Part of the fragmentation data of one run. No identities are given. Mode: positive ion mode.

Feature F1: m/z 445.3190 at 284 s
# MZ;Relative intensity
91.0577;41
95.0892;58
105.0765;100
107.0901;48
119.0909;48
131.0901;59
133.1054;49
143.0929;63
145.1060;99
147.1240;47
157.1106;41
169.1063;71
171.1260;47
181.1104;40
185.1411;46
193.1017;41
197.1388;48
209.1402;42

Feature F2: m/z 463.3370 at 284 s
# MZ;Relative intensity
91.0598;34
93.0733;32
95.0897;35
105.0747;46
107.0893;22
117.0766;22
119.0905;35
133.1057;31
141.0708;20
143.0936;43
145.1061;100
147.1245;24
155.0921;25
159.1209;21
183.1232;26
185.1408;23
197.1406;28
347.8258;21

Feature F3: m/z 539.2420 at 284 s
# MZ;Relative intensity
79.0587;12
117.0591;38
119.0909;11
131.0755;17
135.0880;20
161.1017;12
173.1033;13
240.2359;11
376.1269;17
379.1013;15
391.2280;15
402.0998;9
406.1275;10
437.1686;16
466.2022;10
479.2215;100
480.2174;67
497.2112;30

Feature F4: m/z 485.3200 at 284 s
# MZ;Relative intensity
83.0923;4
84.0503;93
85.0341;16
86.0967;6
91.0561;7
95.0902;5
102.0600;100
103.0660;8
121.1054;6
132.1040;7
145.1148;4
148.0554;5
202.9438;4
209.1961;4
226.2244;7
273.1349;5

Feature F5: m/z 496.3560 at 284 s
# MZ;Relative intensity
86.0996;30
87.1019;5
104.1110;41
125.0047;29
166.0638;6
184.0808;100

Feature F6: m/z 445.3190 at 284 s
# MZ;Relative intensity
91.0590;55
95.0894;69
105.0757;100
107.0924;40
117.0725;39
119.0915;73
131.0920;49
133.1043;45
143.0904;76
145.1069;54
157.1084;48
159.1212;42
169.1065;47
171.1220;37
183.1241;37
197.1368;55
209.1374;41
235.1552;41

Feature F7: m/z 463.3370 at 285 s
# MZ;Relative intensity
91.0585;76
93.0728;60
95.0902;56
105.0749;100
107.0912;72
117.0754;54
119.0903;68
121.1049;55
129.0756;66
131.0907;66
143.0933;52
145.1074;76
155.0930;55
157.1047;53
159.1219;52
169.1074;57
171.1253;52
183.1253;59

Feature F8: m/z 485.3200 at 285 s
# MZ;Relative intensity
84.0489;83
86.1008;8
95.0904;4
102.0592;100
103.0651;9
105.0712;5
126.0596;4
135.1203;5
137.1420;4
191.1884;5
197.1377;9
216.1044;4
226.2234;15
243.1460;8

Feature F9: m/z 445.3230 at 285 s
# MZ;Relative intensity
91.0592;42
93.0742;65
105.0757;91
117.0740;48
119.0904;75
129.0726;52
131.0911;48
133.1072;41
143.0911;68
145.1082;100
155.0921;36
157.1085;46
165.0748;50
171.1263;45
183.1240;64
195.1203;36
197.1379;39
445.3235;40

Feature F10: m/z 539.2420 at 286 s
# MZ;Relative intensity
117.0599;78
118.0646;8
131.0770;32
132.0788;14
145.0728;13
147.0805;8
173.1030;91
191.1196;28
193.0864;24
196.1266;9
280.1518;10
305.0765;27
376.1098;62
465.2066;37
479.2209;100
480.2190;31
481.2262;11
539.2487;39

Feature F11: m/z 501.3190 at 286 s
# MZ;Relative intensity
107.0926;3
119.0902;3
128.0589;3
130.1040;5
136.0799;5
145.0661;2
178.1355;3
233.9160;4
233.9483;5
236.1500;6
285.1920;3
307.3250;3
331.0407;5
339.1925;3
369.1034;2
407.7939;6
425.7967;5
501.3148;100

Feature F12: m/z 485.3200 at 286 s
# MZ;Relative intensity
84.0475;56
86.1002;8
91.0580;5
102.0599;100
107.0893;5
113.0689;4
125.1012;4
132.1063;8
135.1256;4
209.1934;15
226.2249;10
244.2376;4

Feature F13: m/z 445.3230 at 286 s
# MZ;Relative intensity
91.0594;72
95.0907;52
105.0749;85
119.0921;79
131.0874;52
133.1046;34
143.0901;66
145.1070;100
155.0905;51
157.1070;53
159.1227;41
169.1095;65
182.1155;38
183.1199;49
195.1241;52
197.1384;78
221.1401;39
235.1545;35

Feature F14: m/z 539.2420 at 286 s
# MZ;Relative intensity
117.0600;18
131.0747;18
145.0711;8
173.0990;39
173.1376;4
175.1188;4
191.1193;5
233.1290;5
293.1622;4
336.2222;4
376.1057;6
376.3742;5
391.8196;5
465.2016;27
466.2000;11
479.2165;100
480.2211;23
539.2405;46

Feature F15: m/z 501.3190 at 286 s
# MZ;Relative intensity
70.0678;6
91.0569;2
107.0524;11
107.0887;5
109.1081;3
135.0911;9
145.0688;3
147.9249;4
159.0655;3
166.0744;2
185.1162;3
238.1010;2
238.1843;3
297.1457;3
364.1237;3
442.0461;4
457.1620;3
501.3225;100

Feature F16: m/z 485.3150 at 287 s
# MZ;Relative intensity
56.0580;6
69.0742;5
83.0872;5
84.0487;97
85.0520;8
86.1012;12
97.1069;5
102.0593;100
110.0275;5
111.1231;6
130.0556;7
132.1079;11
167.1502;5
191.1914;5
197.1351;12
209.1234;5
226.2247;10
263.9088;5

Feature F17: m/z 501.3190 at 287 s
# MZ;Relative intensity
97.0784;13
135.0903;11
144.0483;5
160.1253;5
162.0302;4
169.1029;4
173.1003;6
192.1150;3
222.9982;3
272.9502;3
288.1633;15
307.9498;9
329.0255;4
405.7895;4
409.9922;8
425.8249;4
443.8089;4
501.3213;100

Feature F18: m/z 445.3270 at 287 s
# MZ;Relative intensity
91.0581;58
93.0748;54
95.0899;52
105.0720;100
117.0730;55
119.0894;88
131.0907;80
133.1021;49
141.0775;57
143.0918;50
145.1060;52
147.1225;40
155.0915;50
157.1053;38
195.1229;52
209.1393;38
237.1732;42
251.1864;41

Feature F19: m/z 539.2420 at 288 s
# MZ;Relative intensity
117.0583;19
131.0771;22
135.0881;6
145.0742;7
173.1047;42
174.1054;7
376.1044;6
378.0950;5
423.2768;5
465.2010;25
466.1993;5
479.2184;100
480.2193;34
481.2258;7
539.2372;43

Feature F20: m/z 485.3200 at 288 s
# MZ;Relative intensity
79.0586;7
84.0487;100
85.0302;5
86.1011;17
94.0670;6
102.0581;75
109.1035;9
117.0674;6
160.0801;13
167.1831;5
173.0617;5
185.1102;6
197.1268;9
198.0860;9
199.1153;6
206.9389;5
209.1936;9
226.2226;28

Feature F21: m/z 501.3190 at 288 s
# MZ;Relative intensity
78.9891;5
115.0602;10
118.0610;5
127.0590;9
134.0734;7
135.0864;8
144.0926;5
144.1061;5
173.0827;5
173.0983;9
174.1098;7
175.1160;9
191.1145;11
206.1269;6
293.1390;5
340.3041;7
407.2378;8
501.3171;100

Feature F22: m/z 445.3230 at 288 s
# MZ;Relative intensity
91.0580;70
93.0732;59
95.0914;47
105.0740;100
107.0900;40
117.0737;48
119.0932;45
128.0672;33
131.0900;93
143.0912;83
145.1064;45
155.0926;58
169.1059;55
181.1061;37
183.1175;39
195.1226;85
235.1600;39
247.1569;33

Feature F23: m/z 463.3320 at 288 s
# MZ;Relative intensity
91.0586;87
93.0736;58
95.0917;62
105.0731;100
107.0893;70
119.0914;72
133.1074;54
143.0924;56
145.1084;95
157.1079;62
159.1214;46
171.1225;91
183.1236;69
185.1423;46
187.1525;62
195.1242;62
197.1368;78
209.1357;49

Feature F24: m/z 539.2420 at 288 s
# MZ;Relative intensity
117.0595;69
131.0738;25
135.0886;15
145.1072;5
173.1023;76
174.1037;5
376.1204;5
465.2024;17
466.2004;5
467.2231;5
479.2178;100
480.2080;11
480.2452;10
481.2182;8
539.2383;47

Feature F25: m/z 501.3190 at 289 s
# MZ;Relative intensity
96.0857;9
104.0650;14
105.0699;19
121.1056;10
135.0182;9
135.0785;11
142.9502;13
145.0715;12
173.0942;13
173.1080;13
220.0969;10
228.1070;14
268.0450;22
319.0406;16
337.0847;10
414.8483;9
426.8141;10
501.3239;100

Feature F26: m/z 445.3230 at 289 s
# MZ;Relative intensity
79.0574;45
91.0605;44
93.0740;40
105.0734;81
119.0916;42
129.0748;30
143.0915;40
145.1086;100
157.1032;39
165.0774;39
167.0896;32
169.1077;41
181.1071;39
183.1228;53
185.1364;34
195.1231;42
209.1430;31
223.1564;37

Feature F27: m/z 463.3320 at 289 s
# MZ;Relative intensity
91.0583;64
93.0757;49
95.0913;67
105.0746;100
117.0763;36
119.0905;53
131.0879;54
143.0921;45
145.1081;97
157.1066;39
159.1226;78
169.1061;44
171.1203;56
181.1064;59
183.1232;71
185.1381;80
195.1210;65
197.1393;38

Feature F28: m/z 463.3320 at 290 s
# MZ;Relative intensity
91.0589;53
93.0748;48
105.0757;62
107.0905;66
119.0895;48
131.0870;38
133.1068;50
145.1068;100
155.0932;47
157.1072;37
159.1217;47
169.1107;37
171.1243;33
183.1229;68
185.1376;39
195.1223;36
198.1437;37
199.1524;34

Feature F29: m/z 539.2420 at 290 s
# MZ;Relative intensity
117.0588;100
118.0625;10
119.0906;4
131.0791;25
135.0861;11
145.0687;12
173.1039;85
174.1010;10
245.0480;8
402.1031;4
458.8234;4
465.2032;63
466.2125;9
469.2730;4
479.2179;92
480.2143;11
481.2206;11
539.2433;63

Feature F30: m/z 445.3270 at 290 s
# MZ;Relative intensity
81.0733;41
91.0580;90
93.0746;63
105.0738;100
107.0904;39
117.0745;35
119.0895;74
131.0900;71
133.1092;66
142.0828;41
143.0907;56
145.1069;95
159.1229;51
171.1229;51
181.1089;54
183.1235;45
195.1259;40
197.1431;76

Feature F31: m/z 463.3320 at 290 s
# MZ;Relative intensity
81.0737;46
91.0596;95
93.0753;72
95.0898;54
105.0751;66
119.0910;71
129.0755;39
131.0909;45
133.1078;55
143.0900;49
145.1068;100
147.1224;38
157.1077;52
159.1229;50
169.1056;45
171.1240;39
195.1227;53
347.8289;40

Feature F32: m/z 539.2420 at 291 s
# MZ;Relative intensity
117.0610;39
134.0606;13
135.0869;27
173.1037;76
174.1009;16
191.1137;15
212.1108;8
293.1648;9
345.1636;8
389.2979;12
397.1882;11
436.2848;9
465.1988;46
465.2307;8
466.2019;15
479.2168;100
480.2133;10
539.2396;96

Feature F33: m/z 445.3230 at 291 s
# MZ;Relative intensity
77.0444;34
91.0593;64
93.0724;80
105.0776;46
117.0758;34
129.0764;32
131.0909;70
133.1056;47
143.0883;79
145.1081;100
147.1212;40
155.0881;91
159.1217;35
171.1209;45
181.1072;41
183.1244;72
195.1211;37
207.1262;36

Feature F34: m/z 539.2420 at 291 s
# MZ;Relative intensity
91.0570;8
117.0594;98
132.1123;7
135.0836;29
136.1227;7
145.1119;11
173.1035;100
174.1119;7
196.0784;8
247.1092;17
293.1602;7
305.1670;7
430.2778;7
465.2019;18
466.2025;24
479.2141;79
480.2240;15
539.2399;35

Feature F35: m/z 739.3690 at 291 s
# MZ;Relative intensity
474.2668;1
609.2820;1
649.2924;2
665.3339;1
739.3665;100

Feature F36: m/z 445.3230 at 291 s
# MZ;Relative intensity
91.0594;45
93.0736;70
95.0896;48
105.0751;100
117.0739;35
119.0903;54
129.0758;43
131.0913;56
133.1070;38
143.0877;45
145.1061;98
147.1246;36
157.1059;43
169.1058;38
171.1254;40
173.1357;34
195.1232;42
209.1418;45

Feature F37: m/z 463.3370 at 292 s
# MZ;Relative intensity
91.0596;54
93.0742;63
95.0914;59
105.0748;100
107.0905;48
119.0911;69
129.0745;36
131.0898;54
133.1073;37
143.0914;59
145.1079;76
147.1221;34
155.0951;36
169.1088;44
171.1235;44
182.1179;33
183.1231;61
185.1400;72

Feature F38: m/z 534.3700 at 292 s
# MZ;Relative intensity
137.0730;36
138.0752;2
152.1102;2
290.1215;3
308.1333;12
309.1293;2
392.2949;4
420.2832;3
534.3678;100

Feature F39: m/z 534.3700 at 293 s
# MZ;Relative intensity
137.0742;32
138.0771;1
266.1207;3
290.1183;4
308.1332;11
392.2874;3
420.2839;4
534.3673;100

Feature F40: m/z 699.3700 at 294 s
# MZ;Relative intensity
107.0532;16
135.0860;100
136.0902;6
173.1024;16
174.1056;4
209.1273;10
457.2480;6

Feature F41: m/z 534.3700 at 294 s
# MZ;Relative intensity
137.0741;39
138.0765;2
248.1057;2
290.1207;4
308.1323;13
392.2910;4
420.2850;5
534.3670;100

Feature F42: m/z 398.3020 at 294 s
# MZ;Relative intensity
70.0699;8
77.0410;15
84.0490;100
102.0573;20
110.1064;9
123.1211;13
128.0560;9
144.0638;19
154.0855;8
157.0676;11
161.1328;9
193.0660;19
219.1337;9
240.1850;17
241.9386;11
293.1053;9
312.0983;9
381.1778;15

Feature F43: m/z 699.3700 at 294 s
# MZ;Relative intensity
107.0541;14
135.0860;100
136.0915;8
173.1028;19
191.1171;5
209.1240;14
457.2483;7

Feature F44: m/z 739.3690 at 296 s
# MZ;Relative intensity
119.0909;2
122.1004;2
136.0837;3
148.0840;1
152.1222;1
195.9934;2
200.1151;1
254.1288;1
264.1560;2
291.2112;2
310.2170;1
319.1172;1
440.4899;2
541.1657;3
548.2840;1
580.3143;2
699.0904;2
739.3667;100

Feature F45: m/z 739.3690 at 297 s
# MZ;Relative intensity
80.0606;2
115.0926;2
146.0680;2
150.0587;3
172.0869;2
176.0992;4
222.0627;2
232.1167;2
238.1227;2
344.2246;2
390.0821;4
391.1823;3
395.1995;2
415.1921;2
486.1407;2
649.2872;2
696.4488;4
739.3662;100

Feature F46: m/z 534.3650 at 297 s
# MZ;Relative intensity
137.0742;26
194.0476;1
248.1075;2
266.1195;1
290.1199;4
308.1307;10
309.1351;1
392.2859;6
420.2840;6
516.3475;1
534.3657;100

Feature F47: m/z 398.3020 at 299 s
# MZ;Relative intensity
67.0627;6
81.0768;10
84.0499;100
102.0598;47
109.1013;8
128.0719;6
133.0345;8
153.0669;9
167.0846;6
197.0696;6
209.9996;7
220.1053;6
223.0071;8
264.8286;6
296.3161;7
303.8851;8
380.3089;13
382.3468;8

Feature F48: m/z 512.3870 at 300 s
# MZ;Relative intensity
70.0691;19
84.0486;30
97.0801;6
102.0596;30
115.0915;100

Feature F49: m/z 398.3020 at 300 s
# MZ;Relative intensity
84.0487;100
85.1123;5
93.0761;6
97.0707;7
97.1062;6
100.0845;5
102.0583;36
109.1028;11
111.1211;4
112.0834;20
130.0686;6
150.0760;8
203.2054;4
283.2614;6
292.1907;5
295.9969;5
297.3065;5
359.1496;4

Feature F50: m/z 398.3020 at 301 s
# MZ;Relative intensity
69.0730;17
83.0892;8
84.0476;100
85.0320;11
95.0899;13
102.0586;53
113.0811;12
131.0832;13
134.9073;8
159.0919;13
170.0915;18
181.1145;8
211.1590;22
212.0523;18
218.1825;10
237.0254;13
284.1738;11
297.3112;8

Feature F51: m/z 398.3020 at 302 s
# MZ;Relative intensity
84.0467;100
85.0521;10
95.0929;8
102.0601;44
106.0596;8
117.0728;14
121.0316;11
123.1213;19
197.1229;9
199.1480;20
207.1229;8
211.8882;8
235.1187;9
243.9520;10
250.1230;13
266.1835;8
318.9131;7
320.8593;8

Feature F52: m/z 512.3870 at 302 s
# MZ;Relative intensity
70.0688;15
84.0490;29
97.0804;5
102.0600;30
115.0915;100
116.0950;6
268.2744;4

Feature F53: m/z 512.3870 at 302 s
# MZ;Relative intensity
70.0689;15
84.0483;27
97.0824;5
102.0595;26
115.0916;100

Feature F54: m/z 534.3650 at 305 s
# MZ;Relative intensity
137.0737;33
138.0746;1
194.0506;1
248.1057;2
266.1214;1
290.1189;4
308.1291;9
392.2854;7
420.2829;9
534.3641;100

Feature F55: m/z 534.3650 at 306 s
# MZ;Relative intensity
137.0740;49
248.1100;2
290.1229;4
308.1321;9
392.2895;7
420.2858;6
516.3563;2
534.3677;100

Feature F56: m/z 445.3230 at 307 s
# MZ;Relative intensity
91.0587;66
93.0738;34
105.0742;100
119.0913;39
131.0857;34
133.1067;43
143.0897;53
145.1060;71
155.0920;41
157.1047;38
159.1219;33
169.1087;60
171.1245;37
181.1074;64
183.1215;39
195.1216;43
197.1400;42
209.1340;44

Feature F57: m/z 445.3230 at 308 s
# MZ;Relative intensity
91.0580;95
93.0755;56
95.0911;55
105.0747;100
107.0889;46
117.0755;44
131.0934;71
133.1076;50
141.0733;42
143.0876;70
145.1073;93
147.1230;45
155.0905;61
169.1073;54
184.1257;42
185.1389;39
195.1235;59
209.1375;40

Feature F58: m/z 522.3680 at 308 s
# MZ;Relative intensity
86.1015;21
87.1029;5
104.1111;47
114.0959;53
125.0049;20
166.0683;6
184.0811;100
185.0834;7
313.2848;8

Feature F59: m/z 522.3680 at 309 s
# MZ;Relative intensity
86.1013;27
104.1115;64
105.1148;4
114.0956;47
115.0993;4
125.0070;21
166.0660;9
184.0799;100
185.0813;7
313.2855;8

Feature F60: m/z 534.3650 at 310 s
# MZ;Relative intensity
137.0734;34
147.1154;2
151.9141;2
194.0501;3
209.0811;2
248.1132;2
266.1194;2
273.0336;1
290.1167;3
308.1130;2
308.1301;6
392.2837;5
405.3282;3
420.2859;5
534.3653;100
